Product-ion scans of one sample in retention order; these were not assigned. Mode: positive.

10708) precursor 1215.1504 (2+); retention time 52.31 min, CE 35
strong (>30%): 1870.0756 1871.0651 1941.1570 1942.1307
medium (5-30%): 489.2126 560.3516 953.4175 971.2697 1084.7303 1093.0894 1093.7603 1109.6146 1476.8444 1623.9381 1771.0875 1772.1097 1940.4856 1945.9537 1963.3157 1964.2673 1982.0808 1992.3986

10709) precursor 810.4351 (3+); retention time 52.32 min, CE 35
strong (>30%): 886.0356 935.6179 971.0855 1093.1306
medium (5-30%): 489.3245 560.2709 659.4249 739.0193 926.7146 953.5025 957.0628 962.3599 1019.5923 1079.1331 1934.8943 1954.2858 1965.5067 1970.1228 1972.7024 1977.0321 1993.2966 1997.8417

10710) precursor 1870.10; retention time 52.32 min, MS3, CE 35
strong (>30%): 1842.2725
medium (5-30%): 630.2340 1487.7307 1556.6793 1641.4235 1764.2009 1770.6012 1771.2477 1809.3574 1815.4103 1824.9563 1828.9366 1840.5327 1841.6378 1847.7614 1853.0867 1855.9946
weak (<5%): 1014.6848 1042.3727 1642.9340 1742.5968 1858.0109

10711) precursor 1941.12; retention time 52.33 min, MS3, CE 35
strong (>30%): 1850.2542 1902.9910 1913.2725 1915.3113 1923.8054
medium (5-30%): 1738.6680 1777.0291 1825.3999 1841.7258 1853.9509 1869.3823 1870.2395 1877.5371 1878.6250 1880.3950 1888.7356 1899.0017 1901.3508 1912.0630 1924.6440 1928.9641 1932.6670

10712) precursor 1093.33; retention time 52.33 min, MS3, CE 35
strong (>30%): 861.2010 961.6550 971.3036 1019.6841 1036.6860 1043.6699 1075.6121 1079.1719
medium (5-30%): 834.6130 840.4764 851.9640 879.5527 926.9777 937.0311 970.1108 1011.1892 1028.2354 1035.1025 1049.3933 1057.6643 1070.6968 1076.4199

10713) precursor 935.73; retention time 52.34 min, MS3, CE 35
strong (>30%): 870.0717 879.1524 886.0150 918.3897 921.6691 926.6802
medium (5-30%): 663.9518 681.3934 701.3138 710.9294 739.0801 765.6986 792.3508 810.4597 839.6888 841.7333 862.4666 872.0558 877.8667 904.5974 913.0878 917.7538

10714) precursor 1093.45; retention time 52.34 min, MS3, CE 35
strong (>30%): 861.2443 971.1572 1008.1560 1019.7673 1036.4465 1075.9526 1079.1593
medium (5-30%): 769.4008 879.6908 935.5326 939.5576 961.5958 962.6743 963.4645 981.4927 1000.0039 1027.2323 1028.1206 1029.4985 1042.0521 1057.9374 1070.7222

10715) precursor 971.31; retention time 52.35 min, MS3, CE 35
strong (>30%): 709.3566 849.5917 850.4547 906.2645 914.6307 935.8887 948.5933 949.3336 953.2341 953.9948 957.3123
medium (5-30%): 567.5175 801.0197 840.6735 851.8250 865.0639 883.7940 886.1728 887.0519 905.2854 912.9320 921.5740

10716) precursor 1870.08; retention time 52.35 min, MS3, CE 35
strong (>30%): 1824.9850 1842.2429
medium (5-30%): 1568.0394 1741.0417 1741.8636 1770.9255 1809.5961 1841.6411 1852.0172 1852.7686 1856.5614 1858.2413 1860.1189 1865.3911
weak (<5%): 1077.8181 1094.6012 1149.6385 1157.2870 1346.0186 1474.9963 1821.3627 1836.2556

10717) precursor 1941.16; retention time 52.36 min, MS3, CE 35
strong (>30%): 1912.9919
medium (5-30%): 962.3464 1794.4949 1863.2280 1890.5549 1894.0671 1901.1523 1906.8801 1922.1072 1924.0586 1926.7285 1931.8987
weak (<5%): 737.5739 1503.0818 1812.2991 1834.9482 1871.0569 1880.2766 1891.3933 1911.6128 1915.4104 1933.1685

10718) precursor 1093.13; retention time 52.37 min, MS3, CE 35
strong (>30%): 664.2021 861.0873 896.5400 948.6346 996.2278 1028.0322 1036.8560 1048.9197 1057.7596 1076.1088 1079.0681
medium (5-30%): 370.5983 526.5521 627.1243 751.4476 877.6171 943.1483 962.8822 987.1553 1034.7061 1045.5151 1049.9802

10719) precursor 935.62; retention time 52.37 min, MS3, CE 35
strong (>30%): 879.2524 918.0586 921.7006
medium (5-30%): 468.7932 654.0069 664.1152 681.4442 779.6860 792.4784 810.4719 812.5808 822.7796 833.5972 844.0010 861.7238 862.7927 870.4030 885.9899 904.8785 913.2563 918.7113 926.6086

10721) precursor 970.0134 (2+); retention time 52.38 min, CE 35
strong (>30%): 735.4417 806.4681 887.7493 1133.6835 1134.7200 1204.7137 1205.8560
medium (5-30%): 491.3361 736.5639 807.4985 838.1601 905.4087 1034.6132 1052.4890 1448.8121 1449.7816
weak (<5%): 570.2985 641.3882 740.6166 878.9402 906.4384 1035.6501

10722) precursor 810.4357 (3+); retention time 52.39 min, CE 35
strong (>30%): 935.5364 936.1739 971.3873 1093.1266 1093.7637
medium (5-30%): 245.0959 489.2987 560.3152 659.3741 739.1882 850.9203 886.0761 886.6785 926.9917 953.4346 962.7917 1019.6718 1079.4341 1084.4438 1889.0929 1942.1210 1997.6853

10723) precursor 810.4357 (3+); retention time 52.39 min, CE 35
strong (>30%): 935.5427 971.1533 1093.1470 1983.1926
medium (5-30%): 489.3375 560.3435 739.0128 886.1149 926.8379 953.4714 962.4695 1084.4045 1912.7786 1924.6322 1956.9177 1978.9069 1979.9010 1986.6466 1989.3806 1990.3270 1991.0338 1996.5051

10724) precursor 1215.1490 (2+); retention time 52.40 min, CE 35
strong (>30%): 1093.4097 1870.0779 1871.0682 1941.1150 1942.1208 1965.6667
medium (5-30%): 489.1720 560.3508 953.4546 971.3374 1109.6837 1476.8062 1623.9628 1624.8556 1770.9437 1772.1007 1951.6213 1980.0441 1981.4910 1984.7159 1986.0651 1990.3302

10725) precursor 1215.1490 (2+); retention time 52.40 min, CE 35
strong (>30%): 1870.0299 1941.0939 1989.0226 1990.0924 1995.3451
medium (5-30%): 489.3145 560.2201 971.1611 1093.1736 1476.9326 1623.9076 1770.9661 1841.4998 1898.6208 1943.6545 1956.1458 1972.9423 1977.6085 1982.1121 1983.6571 1993.6080 1998.7987

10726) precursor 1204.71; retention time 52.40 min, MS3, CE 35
strong (>30%): 1176.7833
medium (5-30%): 961.6859 1132.8055 1133.6130 1186.5262 1187.7130
weak (<5%): 740.4225 1034.4890 1082.6062 1105.6946 1116.6440 1117.8695 1159.6268 1160.9232

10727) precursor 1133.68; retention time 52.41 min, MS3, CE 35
strong (>30%): 1105.8314
medium (5-30%): 1034.6835 1105.2214 1115.7156 1116.6556
weak (<5%): 740.6280 862.4492 890.7728 1017.4985 1033.7341

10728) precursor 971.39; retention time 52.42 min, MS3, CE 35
strong (>30%): 897.7428 905.9301 913.2153 914.6744 921.4622 948.8012 953.9799 957.0915
medium (5-30%): 774.6453 791.4384 794.6783 849.6190 865.6164 875.3713 877.8019 886.1030 898.7928 906.6240 917.5364 926.8831 935.6374 957.7354

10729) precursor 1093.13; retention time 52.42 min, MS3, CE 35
strong (>30%): 740.6984 769.5272 852.5178 861.5248 872.1040 886.1697 915.3995 934.0934 961.9141 971.1442 980.6036 999.3203 1008.1763 1019.6002 1035.2007 1040.7114 1049.1581 1057.4713 1070.4536 1075.4028 1076.1301 1079.1455

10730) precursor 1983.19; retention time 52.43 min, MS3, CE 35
strong (>30%): 1925.5007 1937.0081 1948.2073 1951.1897 1952.4558 1957.4880 1965.7886 1971.2922 1978.5869
medium (5-30%): 1754.8979 1808.9666 1912.1318 1922.2532 1933.0095 1938.0916 1947.4597 1954.0989 1956.4888 1963.9893 1964.7153 1967.5022 1970.3374

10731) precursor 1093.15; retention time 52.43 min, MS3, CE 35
strong (>30%): 852.3003 971.0881 1011.1117 1043.8320 1075.7321
medium (5-30%): 585.3453 723.7079 738.1036 752.2919 886.0535 890.5823 937.2557 946.2745 961.7914 971.8328 1003.8208 1008.1973 1019.6145 1038.6084 1049.3860 1057.8250 1079.1426

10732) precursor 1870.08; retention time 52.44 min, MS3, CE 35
strong (>30%): 1842.0789
medium (5-30%): 1738.5269 1770.8302 1825.0762 1853.2672 1862.0590
weak (<5%): 567.3762 862.8259 944.4786 974.7364 1041.8362 1059.7659 1220.9479 1318.2207 1402.8992 1753.1521 1756.4742 1758.3942 1799.0665 1826.6117 1833.9252 1851.5031

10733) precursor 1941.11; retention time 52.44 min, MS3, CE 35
strong (>30%): 1872.0251 1913.0000 1921.0322 1923.8875 1925.0208 1937.5291 1939.1267
medium (5-30%): 1830.4285 1842.1665 1865.4041 1879.8425 1885.3406 1894.7480 1909.4683 1911.2717 1917.1448 1927.0022 1927.9148 1929.3064 1930.7546 1932.0740 1938.2241

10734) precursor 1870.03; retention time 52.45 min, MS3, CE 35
strong (>30%): 1842.0383
medium (5-30%): 812.5901 843.4318 910.1816 1113.0773 1311.0676 1351.6379 1389.9261 1436.2157 1511.5092 1690.9996 1770.7212 1791.3787 1795.3503 1814.5406 1817.2760 1823.6649 1828.2114 1852.3911 1853.3489 1860.6614 1864.3635

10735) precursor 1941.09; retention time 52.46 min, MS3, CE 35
strong (>30%): 1906.8328 1908.5305 1915.5918 1932.6208 1934.3225
medium (5-30%): 1825.2446 1841.0645 1846.0522 1857.1604 1861.3442 1884.3699 1898.7007 1907.8584 1909.2317 1913.0847 1914.4497 1923.8489 1926.3250 1928.3640 1929.9041 1936.9138 1939.0068

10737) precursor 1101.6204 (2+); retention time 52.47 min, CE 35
strong (>30%): 1057.6575 1145.6445 1995.4260
medium (5-30%): 1027.0181 1046.5874 1127.6179 1156.6882 1727.9518 1874.4520 1926.5343 1932.2782 1939.5941 1983.7140 1986.9506 1992.0001 1992.6586 1993.8407
weak (<5%): 1600.0590 1913.0690 1949.3131 1963.6376 1967.7860

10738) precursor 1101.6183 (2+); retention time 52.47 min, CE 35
strong (>30%): 1898.5306 1899.9861 1948.9044 1952.3341 1960.8450 1961.7985 1964.6478 1970.8030 1972.3951 1975.9769 1985.3552 1991.5402 1997.0782 1998.6505
medium (5-30%): 1904.6995 1906.3142 1944.1663 1947.7003 1949.6537 1957.0709 1973.1820 1987.4088

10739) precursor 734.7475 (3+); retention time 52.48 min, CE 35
strong (>30%): 573.5566 685.2268 1027.3759 1057.6884 1145.6726 1886.3025 1921.1508 1924.5333 1931.2836 1948.7523 1956.7678 1962.8739 1966.7677 1967.9049 1968.7867 1974.0017 1984.5510 1992.6864 1993.7850 1995.1638 1996.9969
medium (5-30%): 1904.8893

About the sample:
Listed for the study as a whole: food metagenome, blank sample
Instrument: LTQ-FT (Thermo Fisher Scientific)
Run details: food: Cheese (Parmesan); organism: food metagenome
Title: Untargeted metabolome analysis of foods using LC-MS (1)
